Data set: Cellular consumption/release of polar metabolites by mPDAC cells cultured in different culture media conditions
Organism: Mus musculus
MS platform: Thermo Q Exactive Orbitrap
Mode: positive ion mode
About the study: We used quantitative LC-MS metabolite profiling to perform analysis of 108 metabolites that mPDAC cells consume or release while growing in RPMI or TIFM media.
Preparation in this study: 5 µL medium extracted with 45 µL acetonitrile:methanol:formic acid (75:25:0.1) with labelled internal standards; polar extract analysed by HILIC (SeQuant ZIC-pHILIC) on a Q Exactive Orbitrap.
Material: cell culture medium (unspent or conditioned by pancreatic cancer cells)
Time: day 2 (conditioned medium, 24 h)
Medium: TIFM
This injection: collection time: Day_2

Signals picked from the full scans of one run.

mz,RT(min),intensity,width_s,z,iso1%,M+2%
104.107,11.42,2.5e7,11,-,-,-
83.061,11.46,1.0e6,132,-,-,-
104.107,11.70,6.5e6,10,-,-,-
104.071,11.74,6.5e6,10,-,-,-
104.071,11.83,6.3e6,5,-,-,-
114.067,11.87,6.4e6,77,1,5,-
132.077,11.89,4.9e6,45,-,-,-
427.096,11.95,6.2e6,13,1,14,8
203.151,11.95,1.3e6,18,1,8,-
278.064,11.97,1.1e6,13,1,7,-
227.126,12.01,1.1e6,64,1,9,-
104.071,12.03,7.6e6,13,-,-,-
277.104,12.05,2.9e6,11,1,11,2
156.077,12.17,3.4e6,61,1,6,-
104.107,12.27,2.3e6,5,-,-,-
104.071,12.31,8.2e6,22,-,-,-
613.160,12.45,3.8e6,12,1,25,11
633.227,12.45,1.0e6,12,1,6,8
104.071,12.47,7.8e6,5,1,4,1
210.062,12.79,1.8e6,10,1,7,3
215.017,12.81,1.1e7,10,1,7,1
256.044,12.81,1.3e6,10,1,9,-
132.077,12.87,2.4e6,38,-,-,-
190.108,12.87,2.0e6,309,-,-,-
133.098,12.99,1.1e8,23,-,-,-
138.114,12.99,2.6e7,23,-,-,-
116.071,12.99,1.1e7,23,-,-,-
269.163,12.99,5.2e6,17,1,9,1
121.088,12.99,2.2e6,20,-,-,-
239.140,13.03,2.3e6,338,-,-,-
134.101,13.05,6.0e6,23,-,-,-
115.087,13.07,4.6e6,23,-,-,-
276.197,13.11,1.4e6,338,-,-,-
104.071,13.39,7.3e6,7,-,-,-
132.077,13.47,2.0e6,5,-,-,-
104.071,13.50,7.1e6,12,-,-,-
114.067,13.50,1.5e6,36,-,-,-
104.107,13.66,1.4e6,36,-,-,-
132.077,13.82,1.6e6,6,-,-,-
147.113,14.08,4.0e7,19,1,6,-
153.133,14.08,8.0e6,21,-,-,-
130.087,14.10,1.5e7,13,1,5,-
136.107,14.10,1.6e6,18,-,-,-
181.140,14.60,3.0e8,27,-,-,-
180.136,14.60,1.3e7,26,-,-,-
183.144,14.60,1.2e6,26,-,-,-
182.137,14.68,4.0e6,26,-,-,-
181.133,14.68,2.2e6,8,-,-,-
181.131,14.70,2.0e6,21,-,-,-
135.115,14.70,1.4e6,27,-,-,-
164.113,14.74,1.6e6,31,-,-,-
104.071,15.20,5.4e6,39,-,-,-
104.071,15.33,5.6e6,9,-,-,-
104.071,15.83,5.7e6,15,-,-,-
104.071,16.10,5.6e6,15,-,-,-
